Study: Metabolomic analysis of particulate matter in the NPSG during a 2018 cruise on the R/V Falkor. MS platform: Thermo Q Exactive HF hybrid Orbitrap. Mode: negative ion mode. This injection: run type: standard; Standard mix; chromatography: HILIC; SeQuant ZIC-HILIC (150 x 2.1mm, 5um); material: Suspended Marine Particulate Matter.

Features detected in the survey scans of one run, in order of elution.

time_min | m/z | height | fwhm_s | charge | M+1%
19.02 | 207.953 | 9.4e4 | 11 | - | -
19.05 | 228.089 | 1.1e5 | 18 | - | -
19.05 | 204.089 | 1.0e5 | 9 | - | -
19.05 | 196.062 | 7.7e4 | 7 | - | -
19.05 | 117.003 | 7.2e4 | 6 | - | -
19.08 | 60.870 | 4.8e5 | 15 | - | -
19.08 | 61.027 | 2.4e5 | 5 | - | -
19.08 | 61.009 | 1.7e5 | 45 | - | -
19.08 | 210.078 | 1.5e5 | 7 | - | -
19.08 | 107.037 | 1.1e5 | 9 | - | -
19.08 | 191.093 | 1.0e5 | 7 | - | -
19.08 | 151.050 | 8.7e4 | 15 | - | -
19.08 | 127.050 | 8.1e4 | 9 | - | -
19.11 | 108.038 | 1.0e5 | 8 | - | -
19.11 | 157.000 | 8.4e4 | 21 | - | -
19.13 | 203.057 | 8.9e4 | 9 | - | -
19.13 | 179.057 | 8.5e4 | 10 | - | -
19.14 | 60.967 | 5.5e5 | 5 | - | -
19.14 | 311.898 | 9.8e4 | 5 | - | -
19.14 | 87.019 | 9.1e4 | 4 | - | -
19.16 | 61.017 | 2.2e5 | 9 | - | -
19.16 | 107.933 | 8.3e4 | 10 | - | -
19.19 | 84.019 | 1.0e5 | 15 | - | -
19.20 | 96.969 | 8.3e4 | 16 | - | -
19.22 | 157.051 | 5.1e5 | 7 | - | -
19.22 | 90.009 | 3.9e5 | 15 | - | -
19.22 | 96.056 | 2.4e5 | 13 | - | -
19.22 | 96.008 | 2.1e5 | 21 | - | -
19.22 | 139.050 | 2.0e5 | 17 | - | -
19.22 | 133.059 | 1.2e5 | 9 | - | -
19.22 | 188.057 | 9.8e4 | 16 | - | -
19.22 | 134.984 | 9.7e4 | 18 | - | -
19.22 | 154.061 | 8.5e4 | 9 | - | -
19.22 | 146.054 | 7.6e4 | 9 | - | -
19.23 | 114.935 | 3.0e5 | 35 | - | -
19.23 | 198.956 | 1.0e5 | 12 | - | -
19.25 | 174.974 | 9.2e4 | 17 | - | -
19.26 | 61.027 | 2.6e5 | 11 | - | -
19.28 | 227.327 | 1.7e5 | 29 | - | -
19.31 | 207.953 | 1.3e5 | 23 | - | -
19.31 | 61.037 | 1.1e5 | 11 | - | -
19.32 | 60.974 | 1.5e5 | 10 | - | -
19.32 | 101.034 | 7.9e4 | 12 | - | -
19.34 | 174.067 | 1.4e5 | 10 | - | -
19.37 | 110.035 | 4.1e5 | 7 | - | -
19.37 | 134.071 | 1.6e5 | 13 | - | -
19.37 | 108.039 | 1.4e5 | 9 | - | -
19.37 | 138.030 | 1.3e5 | 17 | - | -
19.37 | 98.035 | 1.1e5 | 14 | - | -
19.37 | 119.060 | 1.0e5 | 9 | - | -
19.37 | 243.100 | 8.1e4 | 6 | - | -
19.38 | 133.051 | 4.9e5 | 7 | - | -
19.38 | 107.043 | 4.0e5 | 9 | - | -
19.38 | 201.078 | 1.8e5 | 31 | - | -
19.38 | 89.013 | 1.6e5 | 32 | - | -
19.38 | 193.072 | 1.4e5 | 13 | - | -
19.38 | 142.040 | 1.4e5 | 5 | - | -
19.38 | 85.028 | 1.1e5 | 9 | - | -
19.38 | 176.046 | 1.0e5 | 22 | - | -
19.38 | 110.024 | 9.5e4 | 6 | - | -
19.38 | 172.051 | 8.4e4 | 5 | - | -
19.40 | 118.040 | 5.4e5 | 8 | - | -
19.40 | 65.997 | 5.1e5 | 19 | - | -
19.40 | 123.055 | 4.9e5 | 15 | - | -
19.40 | 157.051 | 4.9e5 | 6 | - | -
19.40 | 159.067 | 4.8e5 | 7 | - | -
19.40 | 121.040 | 4.0e5 | 7 | - | -
19.40 | 162.066 | 3.9e5 | 11 | - | -
19.40 | 111.055 | 3.9e5 | 8 | - | -
19.40 | 108.019 | 3.9e5 | 15 | - | -
19.40 | 149.046 | 3.5e5 | 9 | - | -
19.40 | 186.078 | 3.4e5 | 8 | - | -
19.40 | 147.067 | 3.3e5 | 8 | - | -
19.40 | 152.046 | 3.1e5 | 6 | - | -
19.40 | 111.019 | 2.8e5 | 12 | - | -
19.40 | 161.046 | 2.8e5 | 8 | - | -
19.40 | 187.062 | 2.8e5 | 12 | - | -
19.40 | 160.051 | 2.8e5 | 5 | - | -
19.40 | 119.024 | 2.5e5 | 5 | - | -
19.40 | 60.957 | 2.5e5 | 25 | - | -
19.40 | 146.035 | 2.5e5 | 18 | - | -
19.40 | 133.040 | 2.4e5 | 8 | - | -
19.40 | 216.089 | 2.3e5 | 20 | - | -
19.40 | 178.061 | 2.2e5 | 10 | - | -
19.40 | 94.004 | 2.1e5 | 10 | - | -
19.40 | 116.024 | 2.1e5 | 14 | - | -
19.40 | 69.008 | 2.1e5 | 21 | - | -
19.40 | 191.057 | 1.9e5 | 10 | - | -
19.40 | 161.082 | 1.8e5 | 6 | - | -
19.40 | 120.019 | 1.8e5 | 13 | - | -
19.40 | 190.073 | 1.7e5 | 9 | - | -
19.40 | 135.030 | 1.7e5 | 5 | - | -
19.40 | 94.029 | 1.6e5 | 24 | - | -
19.40 | 184.062 | 1.5e5 | 23 | - | -
19.40 | 151.050 | 1.5e5 | 8 | - | -
19.40 | 165.077 | 1.4e5 | 6 | - | -
19.40 | 127.050 | 1.4e5 | 9 | - | -
19.40 | 210.078 | 1.4e5 | 6 | - | -
19.40 | 160.062 | 1.4e5 | 13 | - | -
19.40 | 179.057 | 1.4e5 | 18 | - | -
19.40 | 225.089 | 1.3e5 | 16 | - | -
19.40 | 126.030 | 1.3e5 | 13 | - | -
19.40 | 104.024 | 1.3e5 | 13 | - | -
19.40 | 164.082 | 1.2e5 | 17 | - | -
19.40 | 205.072 | 1.2e5 | 23 | - | -
19.40 | 185.083 | 1.1e5 | 6 | - | -
19.40 | 228.089 | 1.1e5 | 7 | - | -
19.40 | 200.094 | 9.2e4 | 9 | - | -
19.41 | 189.078 | 3.2e5 | 12 | - | -
19.41 | 60.974 | 1.3e5 | 9 | - | -
19.43 | 94.963 | 1.3e5 | 34 | - | -
19.44 | 213.073 | 1.0e5 | 17 | - | -
19.46 | 108.056 | 1.6e5 | 45 | - | -
19.46 | 60.977 | 1.1e5 | 5 | - | -
19.47 | 72.008 | 9.5e4 | 10 | - | -
19.50 | 60.974 | 1.4e5 | 9 | - | -
19.50 | 89.023 | 1.0e5 | 12 | - | -
19.50 | 76.997 | 8.3e4 | 12 | - | -
19.50 | 151.062 | 7.7e4 | 6 | - | -
19.53 | 166.054 | 9.3e4 | 10 | - | -
19.55 | 60.979 | 1.4e5 | 9 | - | -
19.55 | 174.067 | 1.2e5 | 7 | - | -
19.55 | 158.007 | 7.7e4 | 10 | - | -
19.61 | 134.960 | 1.5e5 | 101 | - | -
19.61 | 89.013 | 1.3e5 | 12 | - | -
19.63 | 67.029 | 2.0e5 | 8 | - | -
19.63 | 96.008 | 1.5e5 | 11 | - | -
19.63 | 133.059 | 1.4e5 | 10 | - | -
19.63 | 101.034 | 1.1e5 | 27 | - | -
19.63 | 85.028 | 1.1e5 | 12 | - | -
19.63 | 191.093 | 1.0e5 | 12 | - | -
19.63 | 205.072 | 1.0e5 | 7 | - | -
19.63 | 214.080 | 7.6e4 | 8 | - | -
19.64 | 89.023 | 1.4e5 | 51 | - | -
19.66 | 61.036 | 2.0e5 | 74 | - | -
19.67 | 60.978 | 1.2e5 | 5 | - | -
19.67 | 117.003 | 9.5e4 | 15 | - | -
19.67 | 125.899 | 9.1e4 | 8 | - | -
19.69 | 272.924 | 9.1e4 | 8 | - | -
19.70 | 200.094 | 7.9e4 | 10 | - | -
19.72 | 136.978 | 1.1e5 | 32 | - | -
19.73 | 199.170 | 1.1e5 | 6 | - | -
19.75 | 60.957 | 1.7e5 | 5 | - | -
19.75 | 193.973 | 1.5e5 | 50 | - | -
19.75 | 96.976 | 1.0e5 | 7 | - | -
19.76 | 96.959 | 1.3e5 | 21 | - | -
19.79 | 560.876 | 1.2e5 | 23 | - | -
19.79 | 96.969 | 1.1e5 | 14 | - | -
19.81 | 78.918 | 1.2e5 | 11 | - | -
19.84 | 90.009 | 4.7e5 | 6 | - | -
19.84 | 93.008 | 3.9e5 | 12 | - | -
19.84 | 60.957 | 2.9e5 | 55 | - | -
19.84 | 178.061 | 1.9e5 | 8 | - | -
19.84 | 184.062 | 1.7e5 | 8 | - | -
19.84 | 165.077 | 1.2e5 | 12 | - | -
19.87 | 213.073 | 1.1e5 | 35 | - | -
19.88 | 144.974 | 1.2e5 | 7 | - | -
19.88 | 119.060 | 1.2e5 | 12 | - | -
19.88 | 116.927 | 9.5e4 | 7 | - | -
19.90 | 114.935 | 3.2e5 | 43 | - | -
19.90 | 198.078 | 2.7e5 | 9 | - | -
19.90 | 87.019 | 9.4e4 | 10 | - | -
19.93 | 69.008 | 2.3e5 | 13 | - | -
19.93 | 96.056 | 1.7e5 | 45 | - | -
19.93 | 98.035 | 1.2e5 | 11 | - | -
19.93 | 76.987 | 1.1e5 | 8 | - | -
19.93 | 100.003 | 1.0e5 | 8 | - | -
19.94 | 61.017 | 5.0e5 | 8 | - | -
19.94 | 103.039 | 3.0e5 | 5 | - | -
19.94 | 137.940 | 1.3e5 | 126 | - | -
19.94 | 207.953 | 1.0e5 | 6 | - | -
19.96 | 283.264 | 2.1e5 | 34 | - | -
20.02 | 60.979 | 1.3e5 | 9 | - | -
20.02 | 60.974 | 1.3e5 | 11 | - | -
20.03 | 61.027 | 2.9e5 | 22 | - | -
20.05 | 80.964 | 3.4e5 | 25 | - | -
20.05 | 60.957 | 1.9e5 | 7 | - | -
20.05 | 80.916 | 1.5e5 | 63 | - | -
20.05 | 161.082 | 9.7e4 | 17 | - | -
20.06 | 158.046 | 1.1e5 | 15 | - | -
20.06 | 134.984 | 9.4e4 | 11 | - | -
20.08 | 84.019 | 1.5e5 | 15 | - | -
20.08 | 258.944 | 1.0e5 | 18 | - | -
20.08 | 76.997 | 8.2e4 | 16 | - | -
20.09 | 157.015 | 1.5e5 | 50 | - | -
20.11 | 179.057 | 1.6e5 | 14 | - | -
20.11 | 184.062 | 1.4e5 | 16 | - | -
20.11 | 151.050 | 1.2e5 | 15 | - | -
20.11 | 165.077 | 1.2e5 | 14 | - | -
20.12 | 96.969 | 9.1e4 | 11 | - | -
20.12 | 87.019 | 8.5e4 | 10 | - | -
20.14 | 186.078 | 3.6e5 | 18 | - | -
20.14 | 228.089 | 2.5e5 | 6 | - | -
20.14 | 172.062 | 2.3e5 | 15 | - | -
20.14 | 108.056 | 1.6e5 | 42 | - | -
20.14 | 174.066 | 1.6e5 | 16 | - | -
20.14 | 98.035 | 1.5e5 | 18 | - | -
20.14 | 135.067 | 1.3e5 | 14 | - | -
20.14 | 112.039 | 1.3e5 | 12 | - | -
20.14 | 183.067 | 1.0e5 | 7 | - | -
20.14 | 159.030 | 1.0e5 | 11 | - | -
20.14 | 257.948 | 9.4e4 | 8 | - | -
20.14 | 134.985 | 7.7e4 | 8 | - | -
20.16 | 205.072 | 1.2e5 | 17 | - | -
20.16 | 188.057 | 1.2e5 | 27 | - | -
20.17 | 73.028 | 2.0e5 | 52 | - | -
20.17 | 173.977 | 2.0e5 | 66 | - | -
20.17 | 199.170 | 1.4e5 | 28 | - | -
20.17 | 119.060 | 1.3e5 | 13 | - | -
20.17 | 147.030 | 1.2e5 | 9 | - | -
20.17 | 99.044 | 1.1e5 | 19 | - | -
20.17 | 85.028 | 1.1e5 | 18 | - | -
20.17 | 193.973 | 1.0e5 | 18 | - | -
20.20 | 149.046 | 4.7e5 | 10 | - | -
20.20 | 108.019 | 4.7e5 | 13 | - | -
20.20 | 93.008 | 3.5e5 | 11 | - | -
20.20 | 190.073 | 2.3e5 | 12 | - | -
20.20 | 140.046 | 2.1e5 | 12 | - | -
20.20 | 227.327 | 1.9e5 | 24 | - | -
20.20 | 108.038 | 1.7e5 | 25 | - | -
20.20 | 89.013 | 1.6e5 | 28 | - | -
20.20 | 60.979 | 1.5e5 | 16 | - | -
20.20 | 135.019 | 1.2e5 | 12 | - | -
20.20 | 151.062 | 1.1e5 | 9 | - | -
20.20 | 203.057 | 9.3e4 | 10 | - | -
20.20 | 232.084 | 8.8e4 | 7 | - | -
20.22 | 185.083 | 1.1e5 | 18 | - | -
20.23 | 95.979 | 1.3e5 | 38 | - | -
20.23 | 162.030 | 1.0e5 | 7 | - | -
20.23 | 230.104 | 8.6e4 | 14 | - | -
20.25 | 256.947 | 2.2e5 | 98 | - | -
20.25 | 110.024 | 1.5e5 | 45 | - | -
20.25 | 84.027 | 9.4e4 | 9 | - | -
20.25 | 134.984 | 7.0e4 | 14 | - | -
20.26 | 67.029 | 1.9e5 | 24 | - | -
20.26 | 146.054 | 1.3e5 | 17 | - | -
20.26 | 196.062 | 1.2e5 | 10 | - | -
20.26 | 176.046 | 1.2e5 | 25 | - | -
20.26 | 61.005 | 1.1e5 | 9 | - | -
20.26 | 203.093 | 1.1e5 | 10 | - | -
20.28 | 238.948 | 2.6e5 | 20 | - | -
20.29 | 156.942 | 4.1e5 | 99 | - | -
20.29 | 136.978 | 6.7e4 | 10 | - | -
20.31 | 121.028 | 1.8e5 | 47 | - | -
20.31 | 188.954 | 1.5e5 | 46 | - | -
20.32 | 83.993 | 1.2e5 | 6 | - | -
20.32 | 129.091 | 9.4e4 | 22 | - | -
20.34 | 134.985 | 1.0e5 | 14 | - | -
20.35 | 142.962 | 2.9e5 | 66 | - | -
20.35 | 115.039 | 1.6e5 | 12 | - | -
20.35 | 100.003 | 9.9e4 | 15 | - | -
20.35 | 207.953 | 6.8e4 | 8 | - | -
20.37 | 141.965 | 2.6e5 | 48 | - | -
20.37 | 76.997 | 1.0e5 | 8 | - | -
20.38 | 180.957 | 5.4e5 | 33 | - | -
20.38 | 94.963 | 1.0e5 | 17 | - | -
20.40 | 147.067 | 3.6e5 | 10 | - | -
20.40 | 80.011 | 3.0e5 | 44 | - | -
20.40 | 60.957 | 2.3e5 | 7 | - | -
20.40 | 173.083 | 2.2e5 | 5 | - | -
20.40 | 138.030 | 1.6e5 | 7 | - | -
20.40 | 166.957 | 1.6e5 | 50 | - | -
20.40 | 112.039 | 8.6e4 | 5 | - | -
20.41 | 60.973 | 1.4e5 | 14 | - | -
20.43 | 174.974 | 2.2e5 | 36 | - | -
20.43 | 227.328 | 1.8e5 | 13 | - | -
20.43 | 214.933 | 1.5e5 | 36 | - | -
20.43 | 266.920 | 8.2e4 | 5 | - | -
20.43 | 174.078 | 7.5e4 | 13 | - | -
20.44 | 122.966 | 2.8e5 | 28 | - | -
20.44 | 210.078 | 1.8e5 | 24 | - | -
20.44 | 135.030 | 1.0e5 | 6 | - | -
20.46 | 60.974 | 1.5e5 | 27 | - | -
20.46 | 560.875 | 7.5e4 | 8 | - | -
20.47 | 61.998 | 1.7e5 | 10 | - | -
20.47 | 144.974 | 1.7e5 | 90 | - | -
20.47 | 99.044 | 1.1e5 | 12 | - | -
20.50 | 272.924 | 9.7e4 | 27 | - | -
20.52 | 187.062 | 3.4e5 | 7 | - | -
20.52 | 60.980 | 1.4e5 | 7 | - | -
20.53 | 90.009 | 4.6e5 | 4 | - | -
20.53 | 186.078 | 3.9e5 | 8 | - | -
20.53 | 160.051 | 3.7e5 | 7 | - | -
20.53 | 202.073 | 3.0e5 | 6 | - | -
20.53 | 184.062 | 1.8e5 | 15 | - | -
20.53 | 108.038 | 1.6e5 | 25 | - | -
20.53 | 185.082 | 1.5e5 | 17 | - | -
20.53 | 147.030 | 1.4e5 | 14 | - | -
20.53 | 135.019 | 1.3e5 | 12 | - | -
20.53 | 213.089 | 1.2e5 | 20 | - | -
20.53 | 225.089 | 1.2e5 | 26 | - | -
20.56 | 188.057 | 1.5e5 | 17 | - | -
20.56 | 92.032 | 7.5e4 | 13 | - | -
20.58 | 134.071 | 1.7e5 | 31 | - | -
20.58 | 161.082 | 1.0e5 | 5 | - | -
20.58 | 199.062 | 7.9e4 | 13 | - | -
20.59 | 84.019 | 1.8e5 | 14 | - | -
20.59 | 61.009 | 1.6e5 | 36 | - | -
20.59 | 101.034 | 1.3e5 | 55 | - | -
20.59 | 230.967 | 1.2e5 | 46 | - | -
20.61 | 60.869 | 4.4e5 | 8 | - | -
20.61 | 114.935 | 3.2e5 | 65 | - | -
20.61 | 258.944 | 1.2e5 | 16 | - | -
20.61 | 129.091 | 1.2e5 | 28 | - | -
20.63 | 99.044 | 9.9e4 | 5 | - | -
20.66 | 121.040 | 4.8e5 | 17 | - | -
20.66 | 161.046 | 3.1e5 | 15 | - | -
20.66 | 139.050 | 2.5e5 | 15 | - | -
20.66 | 158.046 | 1.6e5 | 21 | - | -
20.66 | 160.062 | 1.3e5 | 23 | - | -
20.66 | 177.041 | 1.1e5 | 16 | - | -
20.67 | 159.067 | 5.5e5 | 24 | - | -
20.67 | 171.067 | 5.5e5 | 20 | - | -
20.67 | 133.051 | 5.3e5 | 16 | - | -
20.67 | 162.066 | 4.3e5 | 26 | - | -
20.67 | 107.043 | 4.2e5 | 13 | - | -
20.67 | 137.035 | 3.5e5 | 15 | - | -
20.67 | 146.071 | 2.6e5 | 27 | - | -
20.67 | 201.078 | 2.0e5 | 16 | - | -
20.67 | 108.056 | 1.8e5 | 18 | - | -
20.67 | 129.055 | 1.4e5 | 35 | - | -
20.67 | 164.082 | 1.4e5 | 37 | - | -
20.67 | 149.035 | 1.3e5 | 15 | - | -
20.67 | 108.044 | 1.1e5 | 7 | - | -
20.67 | 169.051 | 8.8e4 | 8 | - | -
20.69 | 198.956 | 2.6e5 | 107 | - | -
20.69 | 161.082 | 1.3e5 | 5 | - | -
20.69 | 244.925 | 1.2e5 | 10 | - | -
20.69 | 96.969 | 1.2e5 | 18 | - | -
20.69 | 213.073 | 1.0e5 | 14 | - | -
20.70 | 87.019 | 1.0e5 | 12 | - | -
20.70 | 180.077 | 8.8e4 | 5 | - | -
20.70 | 92.032 | 8.7e4 | 5 | - | -
20.70 | 203.057 | 8.4e4 | 6 | - | -
20.72 | 149.046 | 4.5e5 | 16 | - | -
20.72 | 93.008 | 4.4e5 | 15 | - | -
20.72 | 177.077 | 4.3e5 | 9 | - | -
20.72 | 152.046 | 4.0e5 | 14 | - | -
20.72 | 189.078 | 3.9e5 | 24 | - | -
20.72 | 67.029 | 2.7e5 | 15 | - | -
20.72 | 190.073 | 2.2e5 | 15 | - | -
20.72 | 76.003 | 1.9e5 | 13 | - | -
20.72 | 179.057 | 1.7e5 | 34 | - | -
20.72 | 137.046 | 1.4e5 | 13 | - | -
20.72 | 135.067 | 1.4e5 | 7 | - | -
20.72 | 154.061 | 1.3e5 | 15 | - | -
20.72 | 174.078 | 1.3e5 | 5 | - | -
20.72 | 116.034 | 1.1e5 | 5 | - | -
20.72 | 129.029 | 1.1e5 | 11 | - | -
20.72 | 172.051 | 1.1e5 | 9 | - | -
20.72 | 226.073 | 1.1e5 | 15 | - | -
20.72 | 128.034 | 9.8e4 | 15 | - | -
20.72 | 158.035 | 8.9e4 | 13 | - | -
20.72 | 257.922 | 7.2e4 | 8 | - | -
20.73 | 257.948 | 8.1e4 | 6 | - | -
20.75 | 94.913 | 7.9e4 | 8 | - | -
20.78 | 78.918 | 1.1e5 | 12 | - | -
20.78 | 158.007 | 8.8e4 | 5 | - | -
20.79 | 61.002 | 5.0e5 | 5 | - | -
20.79 | 134.960 | 1.5e5 | 16 | - | -
20.81 | 61.009 | 1.7e5 | 8 | - | -
20.81 | 60.979 | 1.3e5 | 8 | - | -
20.81 | 157.015 | 1.2e5 | 15 | - | -
20.81 | 249.970 | 9.2e4 | 6 | - | -
20.81 | 156.939 | 8.1e4 | 20 | - | -
20.81 | 208.950 | 7.7e4 | 7 | - | -
20.82 | 184.937 | 1.1e5 | 25 | - | -
20.84 | 133.059 | 1.3e5 | 45 | - | -
20.84 | 85.028 | 1.1e5 | 28 | - | -
20.84 | 193.973 | 1.1e5 | 19 | - | -
20.85 | 60.870 | 5.4e5 | 18 | - | -
20.85 | 61.027 | 2.9e5 | 26 | - | -
20.85 | 114.985 | 2.1e5 | 6 | - | -
20.85 | 76.987 | 2.0e5 | 9 | - | -
20.85 | 76.003 | 1.5e5 | 16 | - | -
20.85 | 60.974 | 1.4e5 | 35 | - | -
20.85 | 89.023 | 1.3e5 | 37 | - | -
20.85 | 95.979 | 9.1e4 | 11 | - | -
20.87 | 60.967 | 4.5e5 | 8 | - | -
20.87 | 138.066 | 3.6e5 | 20 | - | -
20.87 | 111.055 | 3.5e5 | 10 | - | -
20.87 | 67.029 | 1.9e5 | 18 | - | -
20.87 | 110.043 | 1.9e5 | 17 | - | -
20.87 | 160.062 | 1.6e5 | 20 | - | -
20.87 | 110.024 | 1.5e5 | 10 | - | -
20.87 | 104.024 | 1.5e5 | 25 | - | -
20.87 | 204.089 | 1.5e5 | 6 | - | -
20.87 | 112.039 | 1.3e5 | 22 | - | -
20.87 | 135.067 | 9.1e4 | 5 | - | -
20.88 | 83.993 | 1.4e5 | 43 | - | -
20.88 | 72.008 | 1.2e5 | 4 | - | -
20.88 | 100.003 | 1.1e5 | 27 | - | -
20.90 | 60.957 | 1.9e5 | 13 | - | -
20.93 | 80.916 | 1.2e5 | 8 | - | -
20.94 | 213.073 | 1.0e5 | 15 | - | -
20.96 | 61.003 | 1.7e5 | 9 | - | -
20.96 | 87.019 | 8.5e4 | 11 | - | -
20.96 | 76.997 | 8.2e4 | 15 | - | -
20.99 | 185.046 | 8.9e4 | 15 | - | -
20.99 | 241.084 | 8.6e4 | 7 | - | -
